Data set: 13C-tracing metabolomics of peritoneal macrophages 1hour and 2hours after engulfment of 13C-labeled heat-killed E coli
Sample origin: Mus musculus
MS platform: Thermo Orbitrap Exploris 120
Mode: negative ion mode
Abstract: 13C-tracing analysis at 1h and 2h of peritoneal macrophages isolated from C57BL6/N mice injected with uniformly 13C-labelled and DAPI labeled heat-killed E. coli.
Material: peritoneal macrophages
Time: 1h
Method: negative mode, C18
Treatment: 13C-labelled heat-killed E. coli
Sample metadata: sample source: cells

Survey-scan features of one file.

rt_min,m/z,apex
0.71,199.070,1.0e5
0.71,518.967,8.5e4
0.71,398.930,8.1e4
0.71,332.958,7.8e4
0.71,130.944,5.2e5
0.71,115.921,2.8e5
0.71,450.944,1.4e5
0.71,586.955,9.6e4
0.71,682.974,8.5e4
0.71,450.980,8.1e4
0.71,518.931,7.8e4
0.71,712.927,7.6e4
0.71,368.977,7.2e4
0.72,80.917,4.3e5
0.72,328.984,2.3e5
0.72,234.981,1.8e5
0.72,312.095,8.0e4
0.72,166.994,5.1e5
0.72,396.972,4.3e5
0.72,382.956,2.6e5
0.72,302.969,1.6e5
0.72,158.939,1.1e5
0.73,314.969,2.7e5
0.73,152.978,1.3e5
0.73,156.991,5.3e5
0.73,142.999,2.7e5
0.73,99.009,2.6e5
0.73,219.015,1.7e5
0.73,504.952,9.1e4
0.73,354.961,9.1e4
0.73,422.949,8.5e4
0.73,129.976,6.8e4
0.74,84.991,5.2e5
0.74,173.009,5.2e5
0.74,100.934,4.6e5
0.74,246.981,3.3e5
0.74,300.953,1.7e5
0.74,243.062,1.6e5
0.74,368.940,1.1e5
0.74,436.964,1.0e5
0.74,78.919,4.5e5
0.74,232.966,3.2e5
0.74,340.945,7.7e4
0.74,151.026,4.6e5
0.74,218.950,1.5e5
0.74,94.981,9.9e4
0.74,272.958,8.9e4
0.74,248.940,8.0e4
0.75,160.936,2.2e5
0.75,208.986,1.7e5
0.75,190.955,8.5e4
0.75,210.983,7.8e4
0.75,159.939,7.3e4
0.75,241.012,6.8e4
0.75,226.996,2.9e5
0.75,290.945,1.6e5
0.75,204.971,1.2e5
0.76,258.146,6.7e4
0.76,166.994,2.8e5
0.77,195.906,1.2e5
0.79,99.007,3.8e5
0.79,201.026,2.7e5
0.79,258.182,1.2e5
0.80,126.965,4.3e5
0.80,136.892,2.6e5
0.80,187.010,2.0e5
0.80,234.976,5.6e5
0.80,68.014,1.1e5
0.80,135.895,9.2e4
0.80,155.002,6.8e4
0.81,99.006,1.9e5
0.82,136.892,2.2e5
0.82,201.124,1.3e5
0.82,114.934,1.1e5
0.83,126.965,4.2e5
0.83,112.986,4.1e5
0.83,101.024,1.5e5
0.83,83.025,2.3e5
0.84,234.976,5.6e5
0.84,156.895,1.1e5
0.85,80.917,3.8e5
0.85,187.010,1.7e5
0.85,68.014,1.4e5
0.86,98.025,8.2e4
0.86,187.109,1.6e5
0.87,234.976,5.6e5
0.87,126.965,4.6e5
0.87,132.923,7.4e4
0.88,234.976,6.3e5
0.90,93.021,1.2e5
0.91,126.965,4.5e5
0.91,234.976,5.6e5
0.91,174.955,1.1e5
0.92,83.025,2.3e5
0.92,187.010,1.4e5
0.93,136.892,2.0e5
0.93,174.955,1.0e5
0.95,101.024,1.4e5
0.96,96.970,4.8e5
0.96,114.934,9.7e4
0.96,286.189,7.8e4
0.96,126.965,4.4e5
0.97,68.014,1.1e5
0.97,80.002,7.4e4
0.97,134.895,6.5e5
0.97,112.986,3.5e5
0.97,136.892,2.0e5
0.97,135.895,7.5e4
0.97,99.007,7.4e4
0.98,234.976,6.2e5
0.98,103.040,3.0e5
0.98,83.025,2.9e5
0.98,117.929,2.4e5
1.01,134.895,4.9e5
1.01,251.104,2.2e5
1.01,136.892,2.0e5
1.01,68.014,1.2e5
1.01,89.024,1.2e5
1.02,101.024,1.5e5
1.02,121.030,6.6e4
1.02,83.025,3.0e5
1.02,114.934,9.8e4
1.03,126.965,4.3e5
1.03,116.972,1.1e5
1.03,80.002,7.4e4
1.04,80.917,3.9e5
1.04,132.923,7.8e4
1.05,98.025,8.8e4
1.06,126.965,4.3e5
1.06,187.010,1.2e5
1.06,75.009,1.1e5
1.07,162.893,2.0e5
1.07,66.010,8.9e4
1.07,234.976,6.8e5
1.07,158.893,7.9e4
1.08,164.896,7.1e4
1.10,83.025,2.7e5
1.10,165.075,8.0e4
1.10,84.991,7.5e4
1.10,101.024,1.5e5
1.10,156.895,1.2e5
1.10,161.894,8.4e4
1.10,134.895,4.9e5
1.11,93.021,1.1e5
1.11,234.976,6.6e5
1.12,80.002,8.0e4
1.13,101.024,1.4e5
1.13,68.014,1.4e5
1.14,98.025,9.6e4
1.15,84.991,7.5e4
1.15,164.072,7.4e5
1.15,112.986,3.4e5
1.15,141.017,7.2e5
1.15,83.025,2.8e5
1.15,93.021,1.1e5
1.16,158.893,7.8e4
1.16,136.892,2.2e5
1.18,96.970,3.1e5
1.18,177.968,2.6e5
1.18,126.965,4.2e5
1.18,159.894,1.3e5
1.18,75.009,1.1e5
1.18,132.923,7.9e4
1.19,68.014,1.2e5
1.19,80.917,3.7e5
1.19,114.934,1.0e5
1.20,136.892,1.9e5
1.20,115.040,9.2e4
1.21,160.893,1.5e5
1.21,80.917,3.7e5
1.21,93.021,1.2e5
1.23,234.976,6.6e5
1.23,112.986,3.1e5
1.23,103.040,2.5e5
1.23,187.010,1.1e5
1.24,93.021,1.1e5
1.24,155.002,7.0e4
1.24,235.974,7.0e5
1.24,134.895,6.2e5
1.24,84.991,7.3e4
1.24,141.017,7.3e5
1.24,83.025,2.9e5
1.24,136.892,1.9e5
1.24,68.014,1.3e5
1.25,80.002,7.4e4
1.26,126.965,4.4e5
1.26,93.021,1.3e5
1.26,98.025,8.4e4
1.26,164.896,8.9e4
1.28,187.010,1.1e5
1.28,136.892,1.8e5
1.28,147.959,6.7e4
1.28,101.024,1.5e5
1.29,292.167,7.5e4
1.29,235.974,6.7e5
1.29,201.026,1.4e5
1.30,80.917,3.7e5
1.30,98.025,8.7e4
1.30,234.976,7.2e5
1.31,136.892,1.7e5
1.32,141.017,6.6e5
1.32,234.976,7.0e5
1.33,80.917,3.6e5
1.33,126.965,4.4e5
1.33,187.010,1.1e5
1.33,160.893,1.4e5
1.33,68.014,1.3e5
1.34,141.017,6.7e5
1.34,101.024,1.4e5
1.34,235.974,7.1e5
1.34,201.026,1.5e5
1.35,134.895,4.5e5
1.35,103.040,2.4e5
1.35,112.986,3.1e5
1.36,98.025,9.2e4
1.37,126.965,4.2e5
1.37,103.040,2.4e5
1.37,80.917,3.7e5
1.37,158.893,7.3e4
1.38,112.986,3.2e5
1.38,221.093,1.4e5
1.39,96.970,2.3e5
1.39,83.025,2.7e5
1.39,75.009,1.2e5
1.39,187.010,1.1e5
1.40,136.892,1.6e5
1.40,121.030,6.8e4
1.40,98.025,8.3e4
1.41,114.934,9.6e4
1.42,126.965,4.3e5
1.42,103.040,2.5e5
1.42,141.017,6.5e5
1.42,234.976,7.0e5
1.42,80.917,3.7e5
1.42,101.024,1.4e5
1.43,78.919,3.7e5
1.43,136.892,1.8e5
1.43,141.017,6.3e5
1.44,112.986,3.0e5
1.45,103.040,2.4e5
1.45,94.981,8.0e4
1.46,134.895,4.8e5
1.46,126.965,4.3e5
1.46,80.917,3.7e5
1.46,117.929,2.1e5
1.46,114.934,1.1e5
1.47,162.893,2.0e5
1.47,83.025,2.2e5
1.47,160.893,1.3e5
1.48,235.974,7.2e5
1.48,141.017,6.5e5
1.48,112.986,3.0e5
1.48,187.010,1.1e5
1.48,98.025,8.7e4
1.48,136.892,1.5e5
1.48,94.981,7.3e4
1.49,96.960,7.2e4
1.49,158.893,7.1e4
1.49,126.965,4.3e5
1.49,101.024,1.5e5
1.51,177.968,3.0e5
1.51,103.040,2.6e5
1.51,158.893,7.4e4
1.51,141.017,6.9e5
1.51,134.895,5.7e5
1.51,136.892,1.9e5
1.51,187.010,1.3e5
1.51,240.871,9.4e4
1.51,94.981,7.9e4
1.52,234.976,7.1e5
1.52,80.917,3.7e5
1.52,120.032,2.8e5
1.54,112.986,3.1e5
1.54,83.025,2.4e5
1.54,136.892,1.6e5
1.54,68.014,1.1e5
1.54,103.040,2.4e5
1.55,141.017,6.3e5
1.55,235.974,7.3e5
1.56,234.976,7.0e5
1.56,126.965,4.3e5
1.57,80.917,3.6e5
1.57,112.986,3.2e5
1.58,134.895,4.8e5
1.59,68.014,9.8e4
1.59,98.025,8.5e4
1.60,188.972,6.8e4
1.60,141.017,6.8e5
1.60,83.025,2.1e5
1.60,187.010,1.4e5
1.61,234.976,7.1e5
1.61,80.917,3.7e5
1.61,112.986,3.4e5
1.62,84.991,6.7e4
1.62,83.025,2.2e5
1.62,136.892,1.6e5
1.62,101.024,1.4e5
1.62,75.009,9.7e4
1.63,126.965,4.1e5
1.63,78.919,3.5e5
1.64,234.976,6.9e5
1.64,112.986,3.7e5
1.64,136.892,1.7e5
1.64,187.010,1.3e5
1.65,101.024,1.4e5
1.65,156.895,8.8e4
1.65,102.957,7.1e4
1.66,103.040,2.9e5
1.66,80.917,3.8e5
1.66,187.098,1.4e5
1.67,78.919,3.7e5
1.67,221.958,2.6e5
1.67,187.010,1.4e5
1.67,176.950,6.9e4
1.68,177.968,3.2e5
1.68,83.025,2.3e5
1.68,202.987,1.8e5
1.68,134.047,2.6e5
1.68,143.916,1.6e5
1.69,253.061,1.3e5
1.69,886.753,9.9e4
1.69,806.044,7.2e4
1.69,229.156,2.0e5
1.69,199.007,1.4e5
1.69,188.972,9.4e4
1.70,320.173,1.9e5
1.70,247.119,1.0e5
1.70,261.128,3.1e5
1.70,586.917,2.4e5
1.70,880.878,1.6e5
1.70,227.140,1.6e5
1.70,571.803,8.1e4
1.70,217.108,7.9e4
1.71,293.151,6.0e5
1.71,581.258,2.6e5
1.71,321.095,2.1e5
1.71,116.907,1.8e5
1.71,118.904,1.7e5
1.71,268.059,1.6e5
1.71,201.113,1.3e5
1.71,260.104,1.3e5
1.71,418.712,1.6e5
1.71,375.166,1.3e5
1.71,199.098,9.1e4
1.71,766.856,7.8e4
1.71,160.897,7.5e4
1.72,275.114,3.9e5
1.72,273.098,3.5e5
1.72,375.039,7.2e4
1.72,263.140,7.3e5
1.72,259.119,6.0e5
1.72,303.139,2.8e5
1.72,85.030,2.1e5
1.72,257.103,1.9e5
1.72,634.274,1.0e5
1.72,229.108,7.3e4
1.72,414.236,6.9e4
1.73,327.135,7.3e5
1.73,261.134,5.9e5
1.73,302.151,1.3e5
1.73,273.134,1.2e5
1.73,905.058,8.7e4
1.73,295.112,3.1e5
1.73,213.012,1.6e5
1.73,917.970,1.0e5
1.74,185.028,2.3e5
1.74,337.123,1.3e5
1.74,389.182,9.1e4
1.74,360.239,1.4e5
1.74,178.067,1.2e5
1.74,256.155,8.7e4
1.74,231.124,7.1e4
1.75,171.103,6.3e5
1.75,182.010,2.4e5
1.75,243.124,2.3e5
1.75,557.331,1.9e5
1.75,212.979,5.5e5
1.75,361.150,4.4e5
1.75,145.043,4.1e5
1.75,217.003,2.5e5
1.75,217.018,1.8e5
1.75,174.955,1.5e5
1.75,185.075,1.4e5
1.75,316.167,1.4e5
1.75,231.160,1.1e5
1.75,213.015,1.1e5
1.75,189.077,1.0e5
1.75,209.095,8.3e4
1.75,183.005,7.7e4
1.75,255.124,6.8e4
1.76,173.118,3.9e5
1.76,311.140,2.8e5
1.76,183.103,2.2e5
1.76,201.026,2.1e5
1.76,287.150,2.1e5
1.76,333.092,1.6e5
1.76,159.103,1.5e5
1.76,192.049,1.5e5
1.76,403.197,1.5e5
1.76,157.087,1.3e5
